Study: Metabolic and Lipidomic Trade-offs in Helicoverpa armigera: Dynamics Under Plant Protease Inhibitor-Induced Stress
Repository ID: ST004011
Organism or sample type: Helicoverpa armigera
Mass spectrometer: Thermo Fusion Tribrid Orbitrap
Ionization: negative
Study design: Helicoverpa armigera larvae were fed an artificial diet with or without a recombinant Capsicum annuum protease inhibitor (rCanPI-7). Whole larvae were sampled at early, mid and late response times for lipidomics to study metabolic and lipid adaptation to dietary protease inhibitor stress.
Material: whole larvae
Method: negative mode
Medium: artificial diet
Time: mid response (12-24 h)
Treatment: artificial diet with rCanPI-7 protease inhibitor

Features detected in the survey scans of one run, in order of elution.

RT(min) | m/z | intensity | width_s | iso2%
0.89 | 269.176 | 2.5e4 | 13 | -
0.89 | 522.260 | 2.5e4 | 13 | -
0.89 | 399.237 | 2.2e4 | 18 | -
0.89 | 463.162 | 2.0e4 | 9 | -
0.89 | 467.251 | 2.0e4 | 9 | -
0.89 | 517.267 | 1.8e4 | 16 | -
0.89 | 305.176 | 1.7e4 | 16 | -
0.89 | 369.230 | 1.4e4 | 14 | -
0.89 | 488.243 | 1.4e4 | 9 | -
0.89 | 509.286 | 1.3e4 | 11 | -
0.89 | 371.245 | 1.3e4 | 20 | -
0.89 | 387.193 | 1.2e4 | 16 | -
0.89 | 477.236 | 1.2e4 | 13 | -
0.89 | 405.250 | 1.0e4 | 7 | -
0.89 | 363.196 | 9.4e3 | 11 | -
0.92 | 409.224 | 9.9e4 | 11 | -
0.92 | 307.192 | 8.9e4 | 25 | -
0.92 | 369.193 | 7.9e4 | 13 | -
0.92 | 472.256 | 7.0e4 | 11 | -
0.92 | 315.219 | 6.7e4 | 14 | -
0.92 | 473.277 | 6.3e4 | 13 | -
0.92 | 329.248 | 5.8e4 | 7 | -
0.92 | 467.191 | 5.3e4 | 9 | -
0.92 | 365.211 | 5.0e4 | 14 | 30
0.92 | 661.493 | 4.3e4 | 9 | -
0.92 | 499.268 | 4.1e4 | 11 | -
0.92 | 475.220 | 4.0e4 | 14 | -
0.92 | 507.249 | 3.9e4 | 9 | -
0.92 | 657.461 | 3.9e4 | 11 | -
0.92 | 566.310 | 3.6e4 | 11 | -
0.92 | 307.156 | 3.6e4 | 13 | -
0.92 | 985.505 | 3.4e4 | 13 | -
0.92 | 415.211 | 3.2e4 | 11 | -
0.92 | 481.183 | 3.0e4 | 14 | -
0.92 | 362.173 | 3.0e4 | 9 | -
0.92 | 447.217 | 2.8e4 | 13 | -
0.92 | 548.265 | 2.7e4 | 11 | -
0.92 | 547.278 | 2.3e4 | 11 | -
0.92 | 519.283 | 2.3e4 | 13 | -
0.92 | 299.198 | 2.2e4 | 9 | -
0.92 | 536.265 | 1.9e4 | 18 | -
0.92 | 289.182 | 1.7e4 | 13 | -
0.92 | 353.218 | 1.6e4 | 11 | -
0.92 | 582.305 | 1.5e4 | 9 | -
0.92 | 939.499 | 1.5e4 | 9 | -
0.92 | 655.445 | 1.3e4 | 7 | -
0.92 | 307.213 | 1.2e4 | 7 | -
0.92 | 367.225 | 1.2e4 | 14 | -
0.92 | 487.220 | 1.0e4 | 14 | -
0.92 | 525.309 | 9.9e3 | 20 | -
0.95 | 415.199 | 9.8e4 | 13 | -
0.95 | 457.246 | 9.5e4 | 14 | -
0.95 | 489.235 | 6.1e4 | 13 | -
0.95 | 427.235 | 5.0e4 | 20 | -
0.95 | 293.050 | 4.4e4 | 9 | -
0.95 | 395.222 | 4.4e4 | 11 | -
0.95 | 681.424 | 4.0e4 | 9 | -
0.95 | 355.213 | 4.0e4 | 13 | -
0.95 | 611.382 | 3.6e4 | 9 | -
0.95 | 481.111 | 3.5e4 | 11 | -
0.95 | 247.044 | 2.9e4 | 7 | -
0.95 | 685.457 | 2.8e4 | 7 | -
0.95 | 583.351 | 2.8e4 | 9 | -
0.95 | 609.366 | 2.7e4 | 9 | -
0.95 | 471.225 | 2.7e4 | 18 | -
0.95 | 487.256 | 2.6e4 | 18 | -
0.95 | 501.236 | 2.6e4 | 13 | -
0.95 | 524.263 | 2.6e4 | 14 | -
0.95 | 441.262 | 2.4e4 | 11 | -
0.95 | 506.286 | 2.3e4 | 11 | -
0.95 | 451.271 | 2.3e4 | 7 | -
0.95 | 311.187 | 2.2e4 | 13 | -
0.95 | 405.265 | 2.2e4 | 7 | -
0.95 | 332.240 | 1.9e4 | 13 | -
0.95 | 681.459 | 1.8e4 | 18 | -
0.95 | 463.212 | 1.8e4 | 11 | -
0.95 | 276.937 | 1.7e4 | 7 | -
0.95 | 531.246 | 1.7e4 | 9 | -
0.95 | 679.408 | 1.5e4 | 9 | -
0.95 | 699.434 | 1.5e4 | 7 | -
0.95 | 449.256 | 1.3e4 | 11 | -
0.95 | 353.234 | 1.3e4 | 32 | -
0.95 | 587.218 | 1.3e4 | 7 | -
0.95 | 411.288 | 1.2e4 | 9 | -
0.95 | 417.970 | 1.1e4 | 14 | -
0.95 | 565.145 | 1.1e4 | 11 | -
0.95 | 559.256 | 1.0e4 | 9 | -
0.95 | 405.170 | 1.0e4 | 9 | -
0.95 | 515.252 | 9.9e3 | 11 | -
0.98 | 375.195 | 1.0e5 | 11 | -
0.98 | 400.271 | 6.8e4 | 14 | -
0.98 | 280.062 | 4.5e4 | 9 | -
0.98 | 438.215 | 4.3e4 | 11 | -
0.98 | 665.429 | 4.1e4 | 9 | -
0.98 | 331.114 | 4.0e4 | 20 | -
0.98 | 312.082 | 3.4e4 | 18 | -
0.98 | 291.197 | 2.9e4 | 14 | -
0.98 | 521.298 | 2.6e4 | 13 | -
0.98 | 611.286 | 2.4e4 | 14 | -
0.98 | 415.235 | 2.2e4 | 18 | -
0.98 | 407.221 | 2.2e4 | 13 | -
0.98 | 465.209 | 2.1e4 | 14 | -
0.98 | 281.176 | 2.1e4 | 22 | -
0.98 | 447.167 | 2.0e4 | 9 | -
0.98 | 416.193 | 1.9e4 | 16 | -
0.98 | 513.181 | 1.8e4 | 16 | -
0.98 | 270.172 | 1.7e4 | 16 | -
0.98 | 571.224 | 1.7e4 | 7 | -
0.98 | 477.075 | 1.6e4 | 11 | -
0.98 | 505.231 | 1.5e4 | 9 | -
0.98 | 417.074 | 1.5e4 | 7 | -
0.98 | 663.413 | 1.5e4 | 20 | -
0.98 | 489.218 | 1.4e4 | 7 | -
0.98 | 296.187 | 1.2e4 | 13 | -
0.98 | 429.160 | 1.2e4 | 9 | -
0.98 | 370.261 | 1.2e4 | 13 | -
0.98 | 388.271 | 1.1e4 | 16 | -
0.98 | 325.165 | 1.0e4 | 7 | -
1.01 | 452.303 | 8.2e4 | 11 | -
1.01 | 253.145 | 5.5e4 | 9 | -
1.01 | 461.240 | 4.9e4 | 13 | -
1.01 | 539.324 | 3.3e4 | 9 | -
1.01 | 607.350 | 3.2e4 | 7 | -
1.01 | 421.237 | 2.0e4 | 23 | -
1.01 | 357.265 | 1.7e4 | 23 | -
1.01 | 355.250 | 1.3e4 | 37 | -
1.01 | 279.161 | 1.1e4 | 16 | -
1.01 | 348.897 | 9.7e3 | 18 | -
1.01 | 479.266 | 9.6e3 | 9 | -
1.04 | 471.063 | 9.7e4 | 11 | 71
1.04 | 465.250 | 8.2e4 | 11 | -
1.04 | 402.286 | 5.8e4 | 13 | -
1.04 | 622.336 | 4.8e4 | 7 | -
1.04 | 313.203 | 4.2e4 | 16 | -
1.04 | 478.319 | 3.3e4 | 18 | -
1.04 | 557.298 | 2.7e4 | 9 | -
1.04 | 374.246 | 2.7e4 | 7 | -
1.04 | 627.250 | 2.4e4 | 21 | -
1.04 | 603.304 | 1.9e4 | 11 | -
1.04 | 343.250 | 1.6e4 | 14 | -
1.04 | 497.082 | 1.5e4 | 14 | -
1.04 | 369.240 | 1.5e4 | 27 | -
1.04 | 527.324 | 1.4e4 | 14 | -
1.04 | 585.041 | 1.2e4 | 11 | -
1.04 | 392.259 | 1.1e4 | 9 | -
1.04 | 273.208 | 1.1e4 | 7 | -
1.04 | 351.182 | 9.5e3 | 16 | -
1.07 | 515.288 | 8.3e4 | 11 | -
1.07 | 581.371 | 7.5e4 | 9 | -
1.07 | 725.487 | 7.3e4 | 9 | -
1.07 | 503.243 | 6.3e4 | 12 | 28
1.07 | 501.272 | 5.8e4 | 21 | -
1.07 | 262.075 | 4.6e4 | 9 | -
1.07 | 649.398 | 4.5e4 | 7 | -
1.07 | 723.471 | 2.8e4 | 7 | -
1.07 | 659.262 | 2.6e4 | 20 | -
1.07 | 573.293 | 2.4e4 | 14 | -
1.07 | 543.320 | 2.3e4 | 16 | -
1.07 | 297.208 | 2.0e4 | 25 | -
1.07 | 441.214 | 1.9e4 | 20 | -
1.07 | 499.256 | 1.9e4 | 27 | -
1.07 | 222.050 | 1.8e4 | 29 | -
1.07 | 271.192 | 1.5e4 | 21 | -
1.07 | 530.262 | 1.5e4 | 12 | -
1.07 | 495.261 | 1.5e4 | 14 | -
1.07 | 339.218 | 1.3e4 | 34 | -
1.07 | 529.267 | 1.2e4 | 18 | -
1.07 | 648.315 | 1.2e4 | 14 | -
1.10 | 457.282 | 5.5e4 | 14 | -
1.10 | 514.303 | 4.9e4 | 9 | -
1.10 | 479.277 | 3.8e4 | 11 | -
1.10 | 541.314 | 3.8e4 | 11 | -
1.10 | 471.261 | 3.4e4 | 12 | -
1.10 | 519.273 | 3.4e4 | 12 | -
1.10 | 624.413 | 3.3e4 | 9 | -
1.10 | 395.264 | 3.2e4 | 12 | -
1.10 | 529.303 | 2.9e4 | 11 | -
1.10 | 483.261 | 2.7e4 | 14 | -
1.10 | 309.171 | 2.4e4 | 34 | -
1.10 | 492.262 | 2.2e4 | 12 | -
1.10 | 647.382 | 2.2e4 | 11 | -
1.10 | 446.292 | 1.9e4 | 14 | -
1.10 | 419.221 | 1.6e4 | 20 | -
1.10 | 290.038 | 1.5e4 | 35 | -
1.10 | 385.260 | 1.3e4 | 21 | -
1.10 | 439.271 | 1.2e4 | 18 | -
1.10 | 591.259 | 9.9e3 | 11 | -
1.13 | 396.240 | 8.1e4 | 14 | -
1.13 | 479.206 | 4.2e4 | 11 | -
1.13 | 477.308 | 2.5e4 | 18 | -
1.13 | 543.282 | 2.3e4 | 14 | -
1.13 | 525.212 | 1.7e4 | 12 | -
1.13 | 465.261 | 1.5e4 | 12 | -
1.13 | 358.025 | 1.4e4 | 27 | -
1.13 | 387.159 | 1.4e4 | 12 | -
1.13 | 301.158 | 1.2e4 | 9 | -
1.13 | 535.259 | 1.2e4 | 12 | -
1.13 | 479.322 | 1.0e4 | 14 | -
1.16 | 429.250 | 9.9e4 | 14 | -
1.16 | 405.204 | 2.1e4 | 9 | -
1.16 | 387.276 | 1.6e4 | 14 | -
1.16 | 325.214 | 1.6e4 | 14 | -
1.16 | 577.267 | 1.4e4 | 16 | -
1.16 | 425.251 | 1.1e4 | 21 | -
1.16 | 499.329 | 1.1e4 | 34 | -
1.16 | 416.884 | 9.7e3 | 12 | -
1.16 | 553.233 | 9.7e3 | 9 | -
1.19 | 567.259 | 4.1e4 | 12 | -
1.19 | 635.382 | 3.7e4 | 7 | -
1.19 | 423.253 | 3.6e4 | 12 | -
1.19 | 311.212 | 3.5e4 | 20 | -
1.19 | 351.218 | 3.0e4 | 11 | -
1.19 | 299.223 | 3.0e4 | 14 | -
1.19 | 404.208 | 1.8e4 | 14 | -
1.19 | 267.114 | 1.6e4 | 7 | -
1.19 | 236.106 | 1.6e4 | 18 | -
1.19 | 481.281 | 1.4e4 | 9 | -
1.22 | 287.223 | 8.9e4 | 19 | -
1.22 | 494.290 | 4.5e4 | 12 | -
1.22 | 492.238 | 3.2e4 | 12 | -
1.22 | 463.173 | 2.7e4 | 18 | -
1.22 | 515.186 | 2.2e4 | 21 | -
1.22 | 540.249 | 2.1e4 | 9 | -
1.22 | 531.160 | 2.0e4 | 16 | -
1.22 | 819.539 | 1.6e4 | 9 | -
1.22 | 264.935 | 1.5e4 | 25 | -
1.22 | 488.275 | 1.5e4 | 12 | -
1.22 | 481.246 | 1.3e4 | 16 | -
1.22 | 335.223 | 1.3e4 | 18 | -
1.22 | 492.334 | 1.1e4 | 12 | -
1.22 | 699.507 | 1.0e4 | 12 | -
1.22 | 613.302 | 1.0e4 | 11 | -
1.24 | 421.156 | 8.6e4 | 11 | 26
1.24 | 623.454 | 6.5e4 | 16 | -
1.24 | 447.198 | 6.0e4 | 23 | -
1.24 | 263.166 | 5.8e4 | 11 | -
1.24 | 582.343 | 3.8e4 | 14 | -
1.24 | 559.263 | 3.2e4 | 12 | -
1.24 | 521.217 | 3.1e4 | 9 | -
1.24 | 387.287 | 2.9e4 | 7 | -
1.24 | 513.092 | 2.5e4 | 11 | -
1.24 | 448.175 | 2.5e4 | 9 | -
1.24 | 507.249 | 2.5e4 | 12 | -
1.24 | 545.162 | 2.4e4 | 9 | -
1.24 | 661.400 | 2.3e4 | 11 | -
1.24 | 475.211 | 2.2e4 | 11 | -
1.24 | 697.410 | 1.8e4 | 9 | -
1.24 | 535.314 | 1.6e4 | 11 | -
1.24 | 470.196 | 1.6e4 | 9 | -
1.24 | 437.255 | 1.5e4 | 14 | -
1.24 | 605.407 | 1.5e4 | 11 | -
1.24 | 575.237 | 1.5e4 | 16 | -
1.24 | 547.259 | 1.4e4 | 18 | -
1.24 | 423.277 | 1.3e4 | 12 | -
1.24 | 598.338 | 1.3e4 | 9 | -
1.24 | 575.287 | 1.2e4 | 7 | -
1.24 | 369.182 | 1.1e4 | 19 | -
1.27 | 357.229 | 3.6e4 | 16 | -
1.27 | 410.141 | 3.2e4 | 19 | -
1.27 | 593.247 | 2.2e4 | 12 | -
1.27 | 685.262 | 2.1e4 | 12 | -
1.27 | 333.136 | 1.9e4 | 12 | -
1.27 | 270.779 | 1.8e4 | 35 | -
1.27 | 645.436 | 1.8e4 | 12 | -
1.27 | 268.779 | 1.7e4 | 64 | -
1.27 | 254.177 | 1.6e4 | 16 | -
1.27 | 379.226 | 1.5e4 | 18 | -
1.27 | 745.224 | 1.5e4 | 9 | -
1.27 | 417.169 | 1.4e4 | 9 | -
1.27 | 461.255 | 1.1e4 | 42 | -
1.27 | 295.192 | 1.0e4 | 16 | -
1.27 | 643.224 | 9.7e3 | 11 | -
1.30 | 661.262 | 9.4e4 | 16 | -
1.30 | 709.492 | 8.6e4 | 11 | 12
1.30 | 395.185 | 4.1e4 | 14 | -
1.30 | 311.234 | 3.3e4 | 19 | -
1.30 | 411.149 | 3.3e4 | 21 | -
1.30 | 729.250 | 3.1e4 | 18 | -
1.30 | 363.255 | 3.0e4 | 11 | -
1.30 | 456.147 | 2.9e4 | 21 | -
1.30 | 394.146 | 2.6e4 | 14 | -
1.30 | 677.236 | 2.5e4 | 14 | -
1.30 | 559.292 | 2.4e4 | 12 | -
1.30 | 459.264 | 2.0e4 | 11 | -
1.30 | 469.318 | 2.0e4 | 25 | -
1.30 | 699.426 | 1.8e4 | 9 | -
1.30 | 678.291 | 1.4e4 | 14 | -
1.30 | 309.154 | 1.2e4 | 16 | -
1.33 | 661.278 | 9.9e4 | 23 | -
1.33 | 474.263 | 7.2e4 | 11 | -
1.33 | 540.236 | 6.0e4 | 18 | -
1.33 | 347.200 | 4.8e4 | 18 | -
1.33 | 510.285 | 3.9e4 | 14 | -
1.33 | 422.232 | 3.2e4 | 12 | -
1.33 | 579.395 | 2.6e4 | 9 | -
1.33 | 624.458 | 2.5e4 | 18 | -
1.33 | 424.248 | 1.8e4 | 7 | -
1.33 | 288.227 | 1.7e4 | 18 | -
1.33 | 556.210 | 1.5e4 | 14 | -
1.33 | 349.197 | 1.5e4 | 21 | -
1.33 | 321.063 | 1.4e4 | 9 | -
1.33 | 797.238 | 1.3e4 | 11 | -
1.33 | 436.283 | 1.3e4 | 12 | -
1.33 | 624.197 | 1.2e4 | 12 | -
1.33 | 498.254 | 1.1e4 | 11 | -
1.33 | 564.235 | 1.1e4 | 19 | -
1.36 | 384.276 | 5.5e4 | 12 | -
1.36 | 561.272 | 5.3e4 | 25 | -
1.36 | 311.235 | 4.5e4 | 12 | -
1.36 | 647.452 | 4.3e4 | 12 | -
1.36 | 425.267 | 4.3e4 | 14 | -
1.36 | 312.069 | 4.0e4 | 12 | -
1.36 | 365.141 | 4.0e4 | 14 | -
1.36 | 611.400 | 3.7e4 | 11 | -
1.36 | 313.221 | 2.7e4 | 9 | -
1.36 | 608.223 | 2.4e4 | 19 | -
1.36 | 702.472 | 2.3e4 | 9 | -
1.36 | 607.423 | 2.1e4 | 11 | -
1.36 | 473.222 | 1.9e4 | 9 | -
1.36 | 311.238 | 1.6e4 | 18 | -
1.36 | 313.259 | 1.6e4 | 9 | -
1.36 | 441.182 | 1.5e4 | 19 | -
1.36 | 523.320 | 1.4e4 | 23 | -
1.36 | 586.241 | 1.4e4 | 16 | -
1.36 | 708.338 | 1.3e4 | 11 | -
1.36 | 468.309 | 1.3e4 | 11 | -
1.36 | 409.272 | 1.1e4 | 11 | -
1.36 | 469.244 | 1.1e4 | 30 | -
1.36 | 929.503 | 1.0e4 | 7 | -
1.36 | 351.230 | 9.9e3 | 23 | -
1.36 | 439.282 | 9.7e3 | 12 | -
1.39 | 550.224 | 9.0e4 | 12 | -
1.39 | 704.487 | 7.1e4 | 9 | -
1.39 | 413.165 | 5.7e4 | 12 | -
1.39 | 382.261 | 3.7e4 | 14 | -
1.39 | 376.235 | 3.6e4 | 11 | -
1.39 | 453.323 | 3.6e4 | 12 | -
1.39 | 396.162 | 3.1e4 | 12 | -
1.39 | 398.217 | 2.2e4 | 12 | -
1.39 | 339.229 | 2.0e4 | 9 | -
1.39 | 511.185 | 1.8e4 | 16 | -
1.39 | 437.268 | 1.6e4 | 12 | -
1.39 | 564.293 | 1.4e4 | 12 | -
1.39 | 854.482 | 1.4e4 | 9 | -
1.39 | 759.516 | 1.3e4 | 9 | -
1.39 | 676.211 | 1.2e4 | 18 | -
1.39 | 433.198 | 1.2e4 | 9 | -
1.39 | 715.440 | 1.2e4 | 11 | -
1.39 | 271.192 | 1.2e4 | 18 | -
1.39 | 581.274 | 1.1e4 | 12 | -
1.39 | 665.442 | 1.1e4 | 7 | -
1.39 | 621.438 | 1.1e4 | 11 | -
1.39 | 495.204 | 1.1e4 | 11 | -
1.39 | 633.382 | 1.0e4 | 9 | -
1.39 | 371.281 | 9.7e3 | 19 | -
1.39 | 311.599 | 9.6e3 | 7 | -
1.39 | 426.217 | 9.6e3 | 11 | -
1.42 | 397.200 | 7.2e4 | 14 | -
1.42 | 435.297 | 6.3e4 | 14 | -
1.42 | 517.202 | 5.7e4 | 14 | -
1.42 | 412.157 | 5.0e4 | 16 | -
1.42 | 465.188 | 4.4e4 | 14 | -
1.42 | 394.297 | 4.2e4 | 11 | -
1.42 | 371.198 | 3.8e4 | 14 | -
1.42 | 532.269 | 3.4e4 | 14 | -
1.42 | 472.248 | 3.2e4 | 18 | -
1.42 | 313.225 | 3.1e4 | 12 | -
1.42 | 533.176 | 3.0e4 | 16 | -
1.42 | 443.197 | 2.2e4 | 18 | -
1.42 | 313.256 | 2.2e4 | 14 | -
1.42 | 490.291 | 2.1e4 | 12 | -
1.42 | 717.455 | 2.0e4 | 11 | -
1.42 | 439.185 | 1.6e4 | 14 | -
1.42 | 496.305 | 1.5e4 | 12 | -
1.42 | 468.238 | 1.5e4 | 16 | -
1.42 | 391.226 | 1.4e4 | 16 | -
1.42 | 373.195 | 1.3e4 | 14 | -
1.42 | 411.216 | 1.2e4 | 9 | -
1.42 | 558.279 | 1.1e4 | 16 | -
1.42 | 509.169 | 1.1e4 | 21 | -
1.42 | 433.129 | 9.5e3 | 14 | -
1.45 | 267.197 | 4.9e4 | 16 | -
1.45 | 502.259 | 3.7e4 | 14 | -
1.45 | 585.189 | 3.1e4 | 12 | -
1.45 | 359.245 | 2.5e4 | 11 | -
1.45 | 458.162 | 2.5e4 | 18 | -
1.45 | 272.036 | 2.4e4 | 11 | -
1.45 | 601.164 | 1.7e4 | 16 | -
1.45 | 629.207 | 1.7e4 | 12 | -
1.45 | 506.252 | 1.6e4 | 16 | -
1.45 | 653.177 | 1.4e4 | 12 | -
1.45 | 579.173 | 1.4e4 | 16 | -
1.45 | 641.465 | 1.4e4 | 21 | -
1.45 | 783.471 | 1.3e4 | 9 | -
1.45 | 377.195 | 1.3e4 | 34 | -
1.45 | 345.211 | 1.3e4 | 19 | -
1.45 | 507.173 | 1.0e4 | 11 | -
1.45 | 325.239 | 9.8e3 | 19 | -
1.48 | 391.263 | 7.4e4 | 12 | -
1.48 | 516.274 | 3.1e4 | 16 | -
